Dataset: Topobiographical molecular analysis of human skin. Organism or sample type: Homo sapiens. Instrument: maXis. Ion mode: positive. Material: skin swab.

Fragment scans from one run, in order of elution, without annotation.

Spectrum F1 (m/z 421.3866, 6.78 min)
Ion m/z	419.282	380.243	377.317	316.302	315.286	271.262	241.158	240.153	239.149	225.084	221.141	195.120	188.103	184.212	183.210	177.114	167.094	151.096	134.088	133.087	117.088	113.133
RelativeIntensity	46	34	52	41	46	77	60	77	1000	36	69	50	34	62	115	182	32	53	35	387	38	35

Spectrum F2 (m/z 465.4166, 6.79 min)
Ion m/z	421.352	402.193	315.287	285.181	284.180	283.175	271.258	266.168	255.232	239.147	227.234	221.141	195.121	184.212	183.211	177.112	147.114	135.102	133.086	112.840	111.115	89.058
RelativeIntensity	95	54	66	126	170	1000	56	56	50	108	170	116	126	126	143	422	50	64	561	56	52	58

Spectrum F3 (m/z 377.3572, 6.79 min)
Ion m/z	375.281	367.727	361.262	356.712	356.265	333.296	308.877	271.270	197.136	196.128	195.123	185.080	184.213	183.216	177.112	151.093	134.089	133.086	126.045	114.138	113.135	107.072
RelativeIntensity	39	44	36	43	37	58	37	63	43	70	1000	39	70	44	196	128	43	221	36	36	43	37

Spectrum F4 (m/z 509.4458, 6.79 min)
Ion m/z	421.351	397.173	328.204	327.201	315.284	311.258	305.252	285.176	283.176	271.262	265.162	259.164	255.229	254.136	239.150	221.139	183.211	181.193	177.114	133.086	127.152	113.132
RelativeIntensity	130	137	496	1000	304	104	141	107	204	200	256	96	474	100	93	407	167	119	711	978	170	144

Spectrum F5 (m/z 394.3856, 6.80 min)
Ion m/z	379.333	378.329	377.326	196.127	195.123	183.210	177.113	151.097	134.088	133.086
RelativeIntensity	52	167	716	100	1000	22	63	46	23	141

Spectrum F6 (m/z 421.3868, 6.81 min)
Ion m/z	377.323	313.039	305.219	272.273	271.278	253.251	241.154	240.153	239.150	215.108	203.151	195.123	183.212	178.108	177.112	151.095	141.161	133.085	127.143	113.133	111.114	111.075
RelativeIntensity	71	33	33	37	47	33	49	79	1000	40	38	85	147	37	209	71	41	457	51	33	34	33

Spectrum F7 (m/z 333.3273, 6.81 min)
Ion m/z	290.204	288.692	265.220	210.067	192.138	158.991	152.100	151.096	150.061	149.058	148.948	148.885	144.892	133.085	119.000	113.131	110.978	110.951	106.039	105.035	98.103	84.888
RelativeIntensity	60	60	72	69	60	66	66	525	194	1000	63	78	81	227	66	99	63	72	75	197	57	75

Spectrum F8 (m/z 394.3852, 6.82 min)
Ion m/z	378.329	377.326	196.126	195.123	183.210	177.112	151.095	133.086
RelativeIntensity	199	619	60	1000	24	58	39	155

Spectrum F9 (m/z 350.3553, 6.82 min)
Ion m/z	335.318	335.292	334.301	333.298	305.202	272.267	271.280	258.105	243.087	229.991	201.968	175.051	152.100	151.096	151.003	133.085	127.150	125.133	125.093	116.998	113.129
RelativeIntensity	24	29	43	161	25	20	21	20	21	24	25	28	102	1000	24	104	23	23	20	27	29

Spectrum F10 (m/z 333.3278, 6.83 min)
Ion m/z	317.282	309.867	297.704	295.191	291.211	289.168	288.712	279.702	242.982	221.282	152.095	151.095	151.025	150.070	149.059	133.086	128.147	121.103	113.138	107.069	106.033	105.033
RelativeIntensity	65	52	55	55	63	68	52	65	55	89	58	351	58	99	1000	105	55	92	71	63	50	272

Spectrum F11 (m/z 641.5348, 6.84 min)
Ion m/z	597.443	575.405	510.410	460.284	459.279	415.259	371.226	365.133	359.319	325.198	315.291	309.189	271.260	265.165	227.238	221.140	183.211	177.113	175.098	134.088	133.087	117.090
RelativeIntensity	191	191	224	303	1000	368	250	572	191	289	289	316	710	237	263	559	395	592	210	197	691	256

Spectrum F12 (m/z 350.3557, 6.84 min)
Ion m/z	334.306	333.302	333.206	311.244	271.265	252.100	227.242	187.141	184.209	183.205	153.109	152.100	151.097	148.962	142.169	134.090	133.086	127.151	113.130	107.070	105.034	97.066
RelativeIntensity	109	275	46	42	48	44	59	40	50	59	42	174	1000	48	55	76	176	50	36	86	48	52

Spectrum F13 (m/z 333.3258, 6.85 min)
Ion m/z	313.064	302.218	289.280	278.161	261.146	257.119	241.169	199.174	180.929	151.097	151.065	150.065	149.060	149.008	133.088	105.034
RelativeIntensity	47	47	58	65	58	54	65	49	56	249	96	68	1000	44	56	238

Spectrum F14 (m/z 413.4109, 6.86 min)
Ion m/z	411.231	396.372	395.366	373.223	353.314	325.287	274.226	274.180	256.180	238.177	201.166	199.144	159.115	153.131	149.135	147.117	137.097	123.082	119.085	117.070	109.103	105.070
RelativeIntensity	204	521	1000	108	146	133	150	113	129	108	142	108	308	104	150	204	104	175	108	167	104	146

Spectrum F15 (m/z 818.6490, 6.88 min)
Ion m/z	802.551	801.561	662.246	648.892	646.646	514.904	505.309	493.320	449.353	437.336	400.743	366.143	337.103	324.183	309.190	287.174	286.988	269.198	256.234	255.232	131.067	95.083
RelativeIntensity	41	157	41	38	42	41	47	38	38	39	42	42	39	38	39	42	38	42	228	1000	39	38

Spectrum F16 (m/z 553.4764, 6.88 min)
Ion m/z	551.383	550.383	536.989	504.163	414.816	372.232	371.231	327.204	315.283	309.186	296.186	283.178	271.256	269.861	265.166	221.139	188.100	184.088	183.210	177.111	133.087	117.090
RelativeIntensity	169	142	119	100	92	123	1000	88	161	146	88	130	100	96	169	146	100	88	207	272	429	130

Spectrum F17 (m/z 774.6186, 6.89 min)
Ion m/z	771.521	759.545	758.534	757.533	756.818	646.620	638.340	603.913	521.984	493.704	397.244	387.307	355.282	350.233	289.152	265.161	256.236	255.232	221.141	177.113	142.006	133.083
RelativeIntensity	51	49	71	252	43	40	37	48	37	37	37	48	38	41	38	58	124	1000	45	107	41	123

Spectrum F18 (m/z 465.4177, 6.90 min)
Ion m/z	330.135	285.177	284.181	283.176	283.064	263.100	252.271	239.150	222.179	222.145	221.137	195.122	195.046	183.211	177.113	176.977	166.088	163.025	153.089	134.087	133.086	111.986
RelativeIntensity	79	76	211	1000	67	70	70	132	67	70	267	67	76	144	440	76	82	70	70	94	566	82

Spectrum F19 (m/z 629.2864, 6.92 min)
Ion m/z	398.259	372.229	325.208	323.260	321.229	301.151	284.189	283.258	282.250	281.245	269.244	261.109	259.092	243.143	232.122	210.110	201.130	175.101	168.103	163.075	159.116	157.118
RelativeIntensity	385	369	400	354	385	415	431	369	554	1000	385	554	354	385	354	369	385	369	523	677	354	354

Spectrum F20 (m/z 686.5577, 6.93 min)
Ion m/z	670.480	669.476	503.305	409.238	397.216	374.308	363.196	356.282	347.815	315.286	285.300	279.170	265.164	264.182	256.240	255.233	233.180	221.130	188.056	177.111	127.112	106.074
RelativeIntensity	82	186	80	62	67	62	64	93	70	90	59	64	64	64	247	1000	75	67	59	88	64	62

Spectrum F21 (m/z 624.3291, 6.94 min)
Ion m/z	621.447	581.382	483.678	435.329	428.362	427.360	369.141	337.105	311.259	283.183	269.245	255.230	233.074	221.117	175.136	164.082	163.075	151.076	141.118	133.084	106.038	105.033
RelativeIntensity	76	58	62	67	127	147	67	82	73	58	62	65	76	218	58	56	1000	58	56	56	67	225

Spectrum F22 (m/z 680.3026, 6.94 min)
Ion m/z	677.473	661.550	631.676	577.495	523.303	379.212	367.143	366.140	365.136	359.262	359.213	348.286	339.112	338.108	337.105	243.155	220.803	206.143	204.155	146.091	124.077	123.082
RelativeIntensity	45	43	38	41	43	43	73	347	1000	40	41	51	84	110	514	49	45	45	46	51	43	37

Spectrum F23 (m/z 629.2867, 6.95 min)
Ion m/z	449.133	338.104	337.093	298.174	281.254	273.153	261.112	252.148	221.114	211.169	199.121	191.035	166.088	165.126	163.074	155.096	149.060	133.087	105.034	102.072	101.096	101.060
RelativeIntensity	333	487	436	372	551	474	410	321	500	359	333	321	359	321	1000	333	551	564	321	333	346	359

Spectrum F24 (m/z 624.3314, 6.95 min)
Ion m/z	621.444	620.446	452.951	439.240	427.174	419.325	381.364	370.142	369.133	349.263	338.109	337.106	279.829	255.232	232.126	221.119	164.078	163.116	163.075	141.114	131.069	105.035
RelativeIntensity	218	82	67	62	89	87	65	67	169	65	62	223	67	87	92	226	149	67	1000	65	65	179

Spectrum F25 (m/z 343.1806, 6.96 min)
Ion m/z	326.270	309.206	307.150	301.210	300.286	282.215	273.262	251.280	247.171	224.747	196.091	185.031	181.039	171.115	164.079	163.075	123.038	121.995	106.040	105.033	97.090	78.915
RelativeIntensity	56	58	51	51	51	58	76	51	51	63	68	56	51	51	131	1000	51	61	53	359	56	53

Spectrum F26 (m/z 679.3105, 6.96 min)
Ion m/z	677.474	677.420	505.329	493.382	487.837	471.326	460.515	435.921	366.139	365.137	339.107	338.108	337.103	317.215	252.192	211.143	188.103	164.075	159.116	153.131	124.077	102.066
RelativeIntensity	46	44	39	39	41	41	44	44	313	1000	59	157	641	41	48	41	44	64	44	50	43	39

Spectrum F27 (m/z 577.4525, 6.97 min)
Ion m/z	575.412	514.376	495.372	416.354	415.353	398.350	397.346	366.145	365.133	353.385	337.102	303.184	285.170	281.247	270.245	269.250	267.170	261.107	193.115	173.134	157.108	123.118
RelativeIntensity	758	67	175	58	58	323	1000	83	73	61	213	131	75	102	109	115	134	113	58	71	63	61

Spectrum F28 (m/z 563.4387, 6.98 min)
Ion m/z	561.380	560.874	560.366	559.865	557.868	557.356	555.889	555.391	554.878	482.402	333.238	325.274	311.185	282.249	281.247	237.222	219.207	217.119	205.094	133.087	121.101	112.089
RelativeIntensity	200	187	329	219	239	335	278	678	368	187	174	271	174	219	1000	271	226	194	187	374	265	187

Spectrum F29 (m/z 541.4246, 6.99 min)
Ion m/z	539.383	538.860	538.350	535.343	533.870	533.370	532.866	505.350	480.487	385.230	371.220	349.189	319.206	282.249	281.247	269.247	219.210	209.120	177.111	137.132	123.117	109.098
RelativeIntensity	148	184	362	490	342	388	684	138	143	138	214	153	133	194	1000	219	143	235	143	189	219	148

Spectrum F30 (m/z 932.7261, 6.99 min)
Ion m/z	911.568	770.367	713.329	706.834	690.991	623.537	607.324	570.251	533.683	508.306	501.787	491.366	472.009	422.660	404.342	282.282	282.247	281.247	255.232	165.095	161.136	106.890
RelativeIntensity	222	232	283	242	242	303	232	242	212	212	232	212	263	273	222	293	212	1000	212	263	242	212

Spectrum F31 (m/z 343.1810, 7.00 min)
Ion m/z	332.227	323.214	309.244	307.269	301.141	291.180	280.218	266.251	262.185	257.104	249.173	186.984	164.081	163.075	163.045	145.088	141.114	132.100	106.071	106.035	105.033
RelativeIntensity	53	44	44	42	71	42	44	44	42	42	49	51	133	1000	49	51	56	64	42	49	289

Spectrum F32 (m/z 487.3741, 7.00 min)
Ion m/z	485.815	485.323	484.421	470.337	469.330	419.360	401.177	380.285	363.287	284.184	273.190	245.181	222.152	210.947	210.064	189.163	187.103	185.134	163.075	155.108	147.109	109.103
RelativeIntensity	242	358	253	316	1000	284	284	232	242	274	242	242	232	263	263	263	232	263	232	232	232	242

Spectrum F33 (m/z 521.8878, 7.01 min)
Ion m/z	520.371	519.869	519.367	514.334	513.836	513.332	512.870	511.858	511.359	510.858	498.489	480.470	392.747	283.254	282.251	281.247	221.134	219.208	177.108	133.086	121.100	95.086
RelativeIntensity	256	661	1000	123	341	515	69	172	310	353	83	75	79	102	193	837	67	75	116	116	87	69

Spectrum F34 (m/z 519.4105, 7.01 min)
Ion m/z	516.346	514.333	513.835	513.331	512.360	511.859	511.359	510.914	510.855	499.371	414.824	393.222	298.160	282.244	281.248	270.243	269.251	188.110	136.116	133.083	132.924	121.101
RelativeIntensity	141	132	248	192	119	129	236	79	984	104	79	91	79	239	1000	176	176	101	85	119	79	176

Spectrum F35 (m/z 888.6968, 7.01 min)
Ion m/z	887.111	886.597	872.599	871.602	830.411	786.823	714.328	634.623	309.269	282.254	281.248	263.187	214.185	193.016	180.093	175.099	149.021	129.056	128.066	109.099	105.066	95.086
RelativeIntensity	119	135	140	151	124	119	130	119	114	146	1000	130	108	124	124	205	135	108	114	124	119	108

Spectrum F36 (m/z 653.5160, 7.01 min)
Ion m/z	650.901	647.921	645.949	644.952	572.875	533.830	528.780	501.275	463.233	365.139	348.127	338.108	337.203	337.105	333.182	285.985	269.277	233.180	177.114	146.092	141.090	133.088
RelativeIntensity	62	32	56	69	34	36	35	32	34	61	34	360	38	1000	36	44	32	34	58	73	32	56

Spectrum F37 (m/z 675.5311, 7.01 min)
Ion m/z	673.417	646.676	644.898	499.336	438.257	420.909	369.250	366.137	365.136	338.111	337.105	297.254	293.243	287.170	262.191	215.155	195.102	166.091	163.076	155.180	144.079	117.093
RelativeIntensity	80	45	44	44	51	44	45	131	1000	71	655	45	44	49	53	47	42	42	49	44	42	45

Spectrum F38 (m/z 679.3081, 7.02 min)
Ion m/z	675.982	668.488	532.733	465.942	400.099	367.139	366.140	365.136	354.215	340.105	338.107	337.103	336.874	309.276	287.201	263.142	254.150	215.161	176.116	150.193	146.096	133.087
RelativeIntensity	79	64	51	46	48	44	277	883	50	44	165	1000	50	46	53	44	48	57	50	48	50	92

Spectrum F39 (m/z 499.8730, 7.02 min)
Ion m/z	498.359	497.855	497.352	496.808	492.327	491.819	491.321	489.846	489.345	488.841	373.215	361.724	282.250	281.247	265.166	261.106	255.229	254.144	237.223	219.207	177.109	135.118
RelativeIntensity	98	446	366	69	114	261	498	92	484	321	74	85	176	1000	85	72	71	107	83	127	92	101

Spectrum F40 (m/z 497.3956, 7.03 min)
Ion m/z	495.540	495.361	492.328	491.820	491.326	489.837	489.342	488.842	480.313	470.213	363.958	317.162	282.251	281.247	276.159	269.244	261.107	219.211	152.058	135.116	131.073	121.103
RelativeIntensity	115	130	100	300	596	292	533	789	100	104	111	111	337	1000	126	267	148	111	111	200	96	96

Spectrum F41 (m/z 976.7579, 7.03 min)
Ion m/z	959.647	959.555	885.641	871.644	834.691	793.447	699.336	668.061	492.349	403.203	380.219	317.172	281.249	263.237	246.032	237.214	219.210	159.113	123.117	121.103	111.077	109.097
RelativeIntensity	193	170	193	200	178	215	163	178	170	200	170	170	1000	170	163	252	259	185	193	193	163	163

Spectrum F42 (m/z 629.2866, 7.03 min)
Ion m/z	627.418	623.938	623.437	622.933	617.959	524.830	430.368	409.124	353.295	337.101	330.234	329.300	325.201	264.201	261.105	256.237	187.901	177.104	163.078	133.087	117.092	89.062
RelativeIntensity	425	493	384	1000	370	493	534	466	356	479	356	438	466	356	562	356	356	617	712	466	397	370

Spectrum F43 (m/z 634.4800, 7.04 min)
Ion m/z	632.451	631.952	631.447	631.233	625.927	625.389	624.446	623.937	622.922	604.842	519.176	453.222	409.198	394.246	350.181	346.726	337.107	325.199	177.107	144.077	135.116	133.085
RelativeIntensity	681	937	1000	238	156	175	156	150	156	156	150	162	150	162	169	181	200	331	181	144	181	206

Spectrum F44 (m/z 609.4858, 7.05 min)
Ion m/z	603.403	601.418	600.919	548.385	531.384	447.377	446.786	396.370	395.366	377.213	309.136	308.696	297.179	293.209	267.151	250.150	221.120	201.163	164.079	163.076	144.082	133.087
RelativeIntensity	398	361	722	225	376	210	195	556	1000	195	195	195	218	188	316	188	361	323	301	759	233	444

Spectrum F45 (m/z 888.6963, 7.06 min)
Ion m/z	873.605	872.599	871.593	753.823	735.268	556.892	413.328	393.346	353.213	282.250	281.247	251.056	245.228	225.173	219.210	213.183	141.130	133.085	123.115	121.102	117.084	111.079
RelativeIntensity	98	224	268	106	138	98	102	110	102	142	1000	102	177	98	138	146	98	189	150	138	110	154

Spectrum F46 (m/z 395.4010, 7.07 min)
Ion m/z	378.324	377.324	337.155	299.270	275.273	255.210	247.245	241.205	215.140	213.171	201.163	195.123	189.160	177.115	173.132	159.117	149.135	147.117	145.102	131.084	105.069	95.086
RelativeIntensity	230	1000	162	155	311	342	211	186	174	168	261	677	168	155	199	435	342	162	230	261	199	162

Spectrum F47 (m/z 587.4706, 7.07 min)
Ion m/z	584.477	581.891	581.408	579.414	579.107	578.907	569.410	569.315	481.800	393.208	374.892	374.769	365.143	361.724	347.252	321.122	307.267	262.117	239.043	177.114	133.084	102.066
RelativeIntensity	296	304	222	474	200	1000	222	274	200	185	200	193	252	185	185	193	267	185	222	348	333	185

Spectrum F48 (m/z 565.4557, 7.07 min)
Ion m/z	562.853	562.348	560.378	560.050	559.873	559.612	559.373	558.395	557.896	557.399	556.896	525.511	472.177	427.777	349.767	269.247	241.768	177.113	155.098	133.086	111.119	102.066
RelativeIntensity	173	288	269	173	263	167	526	212	429	699	724	186	167	173	295	224	224	397	173	1000	173	256

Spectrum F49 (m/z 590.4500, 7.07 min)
Ion m/z	588.933	588.428	587.928	587.490	587.423	586.850	582.394	581.887	581.384	579.919	579.421	578.908	421.247	337.107	329.304	307.266	251.133	243.146	221.146	147.066	141.088	133.085
RelativeIntensity	154	298	828	142	1000	96	93	120	250	136	111	214	81	111	142	117	81	90	102	84	87	120

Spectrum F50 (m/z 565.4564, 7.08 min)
Ion m/z	563.393	559.376	557.902	557.402	556.896	554.802	548.384	513.375	510.518	498.882	375.197	372.873	325.191	307.264	233.174	224.169	222.140	177.114	155.096	146.101	133.085	131.068
RelativeIntensity	118	200	300	414	1000	100	139	104	93	104	107	104	143	250	157	100	96	143	100	93	204	100

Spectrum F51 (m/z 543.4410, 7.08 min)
Ion m/z	541.344	537.866	537.363	535.887	535.386	534.884	437.241	424.833	419.237	385.265	377.214	375.217	337.109	333.186	289.161	243.157	232.137	187.098	133.085	131.069	111.072	102.065
RelativeIntensity	154	328	440	151	722	1000	120	108	108	127	143	104	120	139	154	108	104	116	467	104	112	104

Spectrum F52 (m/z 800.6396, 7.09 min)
Ion m/z	792.924	785.559	784.546	783.541	607.461	474.491	413.324	331.194	324.204	282.248	281.248	260.141	220.211	219.209	213.185	199.174	149.133	133.086	123.115	121.100	107.086	93.073
RelativeIntensity	104	152	199	636	113	108	203	121	113	160	1000	108	113	333	251	121	190	169	104	195	104	126

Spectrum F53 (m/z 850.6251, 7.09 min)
Ion m/z	848.624	843.959	807.982	703.697	675.978	675.777	626.778	596.332	595.330	508.319	445.333	426.109	417.277	324.183	282.236	258.061	251.078	247.234	246.103	243.208	191.090	146.093
RelativeIntensity	472	434	528	510	434	491	453	491	1000	434	472	434	434	415	472	453	434	415	415	472	472	491

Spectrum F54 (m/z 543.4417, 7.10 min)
Ion m/z	538.360	537.867	537.367	535.894	535.388	534.885	526.366	518.995	515.332	439.749	421.247	337.106	307.260	296.196	289.168	285.266	273.337	221.140	177.114	173.097	133.084	117.092
RelativeIntensity	101	131	389	205	765	1000	111	138	138	131	114	158	111	97	121	138	97	148	205	94	550	134

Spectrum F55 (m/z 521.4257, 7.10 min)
Ion m/z	519.341	518.824	516.341	515.852	515.347	514.373	513.879	513.373	512.868	504.357	417.743	377.213	338.233	285.280	269.243	265.175	232.130	177.112	133.084	127.147	124.080	102.066
RelativeIntensity	66	88	61	124	391	121	116	442	1000	71	66	83	56	68	49	49	53	78	138	68	92	58

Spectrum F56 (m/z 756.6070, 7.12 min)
Ion m/z	740.535	739.516	659.889	607.892	542.729	502.254	283.260	282.253	281.320	281.247	245.229	213.191	177.154	177.111	161.066	149.062	133.086	119.085	111.077	107.085	102.070	95.055
RelativeIntensity	136	668	102	98	98	98	170	230	111	1000	98	115	98	166	119	102	106	106	115	268	115	119

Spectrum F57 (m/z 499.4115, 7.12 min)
Ion m/z	497.826	494.342	493.837	493.336	492.354	491.862	491.498	491.360	490.857	482.351	393.752	393.244	392.748	384.239	329.304	327.762	285.281	269.251	177.111	133.085	117.090	102.066
RelativeIntensity	50	63	181	385	68	108	49	405	1000	83	43	52	73	60	43	44	46	43	53	122	43	62

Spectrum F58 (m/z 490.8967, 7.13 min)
Ion m/z	485.322	483.881	483.344	482.844	482.340	393.247	392.740	384.740	384.230	336.772	330.308	328.259	307.261	295.686	269.247	239.153	221.137	188.103	177.111	163.146	152.065	133.090
RelativeIntensity	276	206	618	447	422	206	201	312	322	141	166	141	196	211	1000	156	221	146	216	141	141	201

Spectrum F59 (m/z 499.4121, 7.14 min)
Ion m/z	497.275	496.807	496.306	494.339	493.837	493.334	492.364	491.859	491.360	490.857	482.380	482.344	395.226	393.252	392.746	384.230	307.264	263.227	241.251	177.111	133.085	102.068
RelativeIntensity	39	39	71	69	152	371	54	239	736	1000	71	88	36	40	114	42	55	44	50	110	123	42

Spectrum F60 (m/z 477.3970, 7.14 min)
Ion m/z	475.302	474.307	472.331	471.822	471.323	470.357	469.850	469.345	468.844	460.831	373.715	373.215	370.734	362.218	331.169	307.265	295.690	243.146	227.108	221.136	177.110	133.087
RelativeIntensity	38	61	112	225	451	49	100	557	1000	65	57	90	110	87	40	41	42	37	37	83	73	229

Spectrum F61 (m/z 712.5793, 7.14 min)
Ion m/z	696.491	695.493	457.397	417.087	366.130	355.657	282.247	281.247	273.255	272.726	265.163	263.232	263.206	262.194	260.042	231.197	221.140	213.184	157.076	125.097	99.045	95.089
RelativeIntensity	302	1000	186	194	279	264	488	713	186	248	217	279	194	194	186	310	264	388	186	256	194	233

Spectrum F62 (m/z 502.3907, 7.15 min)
Ion m/z	500.871	500.375	499.868	499.370	494.334	493.839	493.335	491.869	491.360	490.861	483.382	482.388	394.253	392.745	377.211	333.190	320.175	308.268	307.262	266.208	254.147	102.074
RelativeIntensity	118	114	512	1000	264	181	799	165	713	677	240	138	110	177	122	138	110	138	374	138	110	157

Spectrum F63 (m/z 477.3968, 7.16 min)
Ion m/z	474.788	474.300	472.840	472.322	471.824	471.321	470.345	469.844	469.347	468.845	460.337	381.193	370.731	363.731	362.222	329.308	327.757	317.707	285.279	233.067	177.111	133.085
RelativeIntensity	57	46	48	49	252	422	50	165	390	1000	46	66	98	48	100	48	50	71	90	51	53	85
